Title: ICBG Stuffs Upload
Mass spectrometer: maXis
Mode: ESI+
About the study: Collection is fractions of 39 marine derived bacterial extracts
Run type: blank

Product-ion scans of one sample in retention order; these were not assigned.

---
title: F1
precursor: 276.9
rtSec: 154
mz_values: [61.4, 116.9, 134.9, 149.0, 152.5, 153.0, 178.5, 180.9, 190.9, 194.9, 198.9, 217.9, 230.9, 233.9, 235.0, 235.9, 237.0, 253.4]
intensity_values: [419, 758, 526, 999, 553, 482, 419, 446, 419, 419, 446, 446, 928, 419, 812, 419, 428, 428]

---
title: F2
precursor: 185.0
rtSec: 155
mz_values: [107.0, 107.5, 108.0, 125.0, 134.0, 134.0, 134.2, 134.5, 135.0, 139.0, 140.0, 142.9, 143.0, 144.0, 147.0, 155.0, 169.0, 177.0]
intensity_values: [592, 240, 273, 338, 240, 999, 254, 800, 273, 240, 217, 217, 708, 509, 245, 222, 227, 268]

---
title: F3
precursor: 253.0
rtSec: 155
mz_values: [62.5, 96.4, 101.0, 116.3, 150.9, 157.0, 162.0, 173.0, 180.9, 185.0, 198.9, 199.0, 216.9, 217.9, 234.9, 235.0, 236.0, 252.9]
intensity_values: [214, 192, 192, 222, 207, 240, 244, 195, 285, 199, 383, 195, 406, 218, 999, 207, 237, 443]

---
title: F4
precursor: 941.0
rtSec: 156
mz_values: [109.3, 311.5, 370.9, 395.5, 413.7, 442.5, 443.0, 480.5, 509.0, 636.2, 678.0, 778.2, 820.1, 847.4, 866.6, 902.0, 922.0, 923.0]
intensity_values: [826, 672, 864, 557, 845, 826, 807, 845, 730, 749, 749, 999, 634, 749, 826, 749, 768, 615]

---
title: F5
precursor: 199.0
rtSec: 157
mz_values: [91.4, 94.1, 101.0, 116.9, 121.0, 123.0, 134.9, 139.0, 141.0, 151.0, 156.9, 157.0, 159.0, 175.0, 176.0, 177.0, 180.0, 195.0]
intensity_values: [282, 326, 288, 288, 348, 706, 624, 608, 402, 299, 310, 646, 310, 999, 304, 293, 288, 326]

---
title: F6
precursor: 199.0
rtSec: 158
mz_values: [98.6, 116.9, 117.7, 120.9, 134.9, 139.0, 140.0, 141.0, 153.0, 154.0, 157.0, 159.0, 160.0, 175.0, 176.0, 177.0, 179.9, 193.0]
intensity_values: [295, 475, 290, 420, 365, 569, 275, 490, 440, 290, 999, 270, 270, 879, 315, 694, 265, 255]

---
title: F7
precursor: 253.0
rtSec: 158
mz_values: [52.0, 52.0, 64.7, 157.0, 180.9, 185.9, 185.9, 194.9, 198.9, 200.9, 204.9, 211.1, 216.9, 231.9, 235.0, 235.9, 236.9, 253.0]
intensity_values: [185, 162, 156, 198, 156, 188, 182, 172, 603, 334, 175, 165, 633, 156, 999, 431, 172, 282]

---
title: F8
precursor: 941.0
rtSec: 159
mz_values: [339.5, 348.5, 377.9, 404.5, 406.0, 451.5, 480.5, 498.5, 507.5, 641.5, 678.0, 692.6, 762.2, 790.0, 792.2, 856.9, 882.2, 941.0]
intensity_values: [542, 999, 628, 428, 485, 714, 828, 485, 542, 614, 642, 528, 599, 428, 500, 500, 614, 485]

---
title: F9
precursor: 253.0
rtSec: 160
mz_values: [46.9, 68.2, 70.8, 139.0, 145.1, 153.0, 159.6, 161.1, 170.4, 185.9, 198.9, 200.9, 208.9, 216.9, 234.9, 237.0, 249.4, 253.0]
intensity_values: [192, 192, 168, 164, 161, 168, 161, 185, 230, 199, 458, 178, 224, 590, 999, 224, 164, 255]

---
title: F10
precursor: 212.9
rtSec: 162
mz_values: [107.0, 107.5, 113.0, 116.5, 125.0, 127.9, 134.0, 134.9, 135.0, 143.0, 143.0, 143.5, 164.0, 167.1, 171.0, 175.0, 182.9, 194.0]
intensity_values: [209, 227, 241, 227, 348, 212, 831, 344, 223, 424, 999, 512, 410, 220, 220, 205, 234, 241]

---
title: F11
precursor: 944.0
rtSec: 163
mz_values: [95.0, 321.5, 352.9, 368.5, 395.7, 424.5, 433.9, 442.5, 455.9, 621.9, 658.0, 790.0, 831.4, 843.1, 922.5, 944.0, 944.1, 944.1]
intensity_values: [162, 195, 182, 170, 149, 253, 158, 265, 182, 182, 182, 174, 178, 166, 149, 999, 203, 158]

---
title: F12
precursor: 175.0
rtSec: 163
mz_values: [63.0, 64.9, 101.9, 107.0, 126.0, 134.0, 134.5, 138.9, 140.0, 143.0, 146.1, 153.0, 154.0, 157.0, 158.0, 158.1, 160.0, 175.0]
intensity_values: [289, 254, 323, 260, 318, 508, 271, 762, 473, 283, 294, 300, 294, 768, 266, 289, 289, 999]

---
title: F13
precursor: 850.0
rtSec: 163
mz_values: [110.7, 191.6, 235.0, 250.4, 305.9, 310.0, 320.7, 339.9, 359.9, 480.0, 544.0, 564.0, 676.0, 676.1, 731.2, 808.0, 809.0, 810.0]
intensity_values: [179, 229, 161, 175, 175, 161, 255, 206, 188, 224, 166, 179, 278, 246, 170, 999, 408, 233]

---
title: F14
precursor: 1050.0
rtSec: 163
mz_values: [50.4, 129.1, 222.3, 605.5, 658.0, 681.9, 762.7, 791.0, 826.6, 859.6, 869.6, 902.0, 944.0, 944.1, 945.0, 1005.9, 1006.0, 1023.9]
intensity_values: [188, 999, 156, 172, 143, 160, 164, 201, 151, 188, 180, 156, 328, 143, 176, 151, 139, 147]

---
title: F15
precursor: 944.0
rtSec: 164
mz_values: [183.7, 230.3, 396.0, 442.5, 451.5, 480.5, 507.5, 508.0, 566.0, 677.9, 775.0, 815.6, 837.7, 842.3, 902.0, 902.0, 944.0, 944.1]
intensity_values: [159, 111, 164, 473, 193, 203, 164, 169, 159, 217, 212, 164, 154, 179, 111, 232, 999, 217]

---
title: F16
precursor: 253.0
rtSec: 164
mz_values: [60.4, 143.0, 143.8, 156.0, 158.7, 165.5, 180.9, 191.9, 198.9, 211.9, 216.9, 218.9, 231.0, 235.0, 235.9, 236.9, 239.9, 253.0]
intensity_values: [104, 120, 106, 108, 135, 135, 171, 115, 345, 113, 264, 180, 122, 999, 110, 187, 122, 381]

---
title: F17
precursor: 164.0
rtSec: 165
mz_values: [89.0, 94.5, 98.0, 113.5, 116.0, 116.5, 116.9, 117.0, 125.0, 134.0, 134.5, 135.0, 136.9, 143.0, 143.5, 145.0, 157.0, 164.0]
intensity_values: [192, 242, 288, 197, 237, 237, 192, 207, 308, 999, 293, 187, 237, 202, 272, 247, 232, 247]

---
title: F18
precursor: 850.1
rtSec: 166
mz_values: [113.4, 177.4, 255.0, 319.9, 331.0, 440.0, 502.4, 543.9, 544.0, 580.4, 656.0, 676.0, 677.0, 679.3, 713.5, 808.0, 808.1, 809.0]
intensity_values: [197, 174, 178, 154, 186, 162, 146, 154, 158, 142, 253, 146, 162, 197, 150, 999, 146, 454]

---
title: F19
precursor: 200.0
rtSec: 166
mz_values: [73.4, 110.3, 111.0, 121.9, 123.0, 135.0, 139.0, 139.1, 141.0, 146.0, 157.0, 158.0, 159.0, 171.0, 172.0, 175.0, 176.0, 177.0]
intensity_values: [281, 269, 275, 425, 263, 341, 670, 269, 263, 389, 449, 275, 275, 341, 377, 712, 287, 999]

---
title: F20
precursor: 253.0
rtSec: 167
mz_values: [83.6, 86.3, 113.9, 157.0, 173.6, 184.0, 198.9, 199.0, 206.6, 208.9, 212.9, 216.9, 217.9, 234.9, 234.9, 236.0, 240.4, 253.0]
intensity_values: [158, 161, 152, 155, 183, 155, 426, 192, 180, 323, 155, 362, 152, 201, 999, 265, 152, 372]

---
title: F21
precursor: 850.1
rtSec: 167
mz_values: [166.2, 176.0, 292.6, 297.9, 299.9, 327.0, 359.8, 391.9, 431.9, 432.0, 439.0, 524.0, 543.9, 604.2, 676.0, 678.0, 679.8, 808.0]
intensity_values: [189, 193, 170, 198, 235, 198, 184, 175, 235, 295, 212, 216, 170, 295, 345, 170, 203, 999]

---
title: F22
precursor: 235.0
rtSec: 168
mz_values: [58.2, 127.0, 134.9, 138.0, 148.7, 150.9, 161.2, 168.9, 176.9, 182.9, 194.0, 198.9, 207.1, 216.9, 217.9, 218.9, 233.1, 235.0]
intensity_values: [276, 276, 276, 270, 251, 264, 264, 302, 333, 320, 270, 999, 264, 452, 320, 339, 352, 515]

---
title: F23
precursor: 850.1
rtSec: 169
mz_values: [279.8, 317.9, 319.9, 360.0, 360.0, 432.0, 433.9, 544.0, 564.1, 617.3, 625.2, 657.0, 665.7, 676.0, 696.0, 808.0, 809.0, 811.0]
intensity_values: [168, 178, 208, 237, 228, 213, 203, 213, 168, 178, 257, 178, 193, 450, 223, 999, 594, 183]

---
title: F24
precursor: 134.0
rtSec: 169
mz_values: [68.6, 107.0, 108.5, 116.9, 125.5, 134.0]
intensity_values: [544, 566, 621, 999, 621, 611]

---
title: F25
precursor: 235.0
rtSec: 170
mz_values: [64.1, 82.0, 96.5, 116.9, 134.0, 139.0, 152.1, 152.9, 162.5, 167.0, 168.8, 183.1, 194.9, 198.9, 200.9, 216.9, 233.0, 235.0]
intensity_values: [365, 440, 358, 447, 500, 350, 350, 388, 410, 350, 432, 388, 418, 410, 373, 380, 388, 999]

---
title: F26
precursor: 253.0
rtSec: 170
mz_values: [62.3, 67.9, 68.4, 88.0, 106.2, 167.9, 172.3, 185.6, 186.9, 198.9, 200.9, 216.9, 219.0, 231.4, 234.9, 236.0, 236.9, 253.0]
intensity_values: [144, 141, 136, 150, 133, 133, 174, 141, 136, 704, 150, 442, 156, 153, 999, 259, 310, 236]

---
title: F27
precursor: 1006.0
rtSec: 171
mz_values: [147.8, 454.9, 509.9, 621.9, 676.0, 679.0, 714.0, 733.9, 735.9, 741.6, 791.1, 883.0, 902.0, 944.0, 945.0, 990.0, 1006.0, 1006.1]
intensity_values: [351, 496, 236, 290, 297, 191, 397, 305, 221, 229, 229, 191, 198, 488, 175, 336, 999, 320]

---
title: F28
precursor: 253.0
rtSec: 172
mz_values: [93.4, 132.9, 136.0, 146.1, 148.9, 180.8, 195.9, 198.9, 199.9, 200.9, 215.0, 216.9, 217.9, 230.9, 235.0, 236.0, 236.9, 253.0]
intensity_values: [146, 183, 126, 126, 126, 154, 160, 771, 131, 217, 154, 291, 231, 157, 999, 391, 243, 268]

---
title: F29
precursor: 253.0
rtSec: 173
mz_values: [62.3, 99.0, 113.5, 139.0, 147.6, 168.9, 184.9, 195.9, 198.9, 200.9, 208.5, 208.9, 209.9, 216.9, 217.9, 235.0, 236.9, 253.0]
intensity_values: [188, 198, 198, 198, 188, 202, 209, 202, 436, 375, 213, 238, 195, 714, 224, 999, 310, 617]

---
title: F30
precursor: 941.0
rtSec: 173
mz_values: [173.4, 189.0, 398.9, 404.5, 424.5, 464.1, 480.5, 498.5, 508.5, 567.0, 659.0, 694.6, 727.9, 776.9, 790.0, 840.7, 901.0, 911.8]
intensity_values: [426, 753, 999, 426, 672, 704, 475, 655, 442, 573, 557, 459, 459, 606, 459, 442, 442, 491]
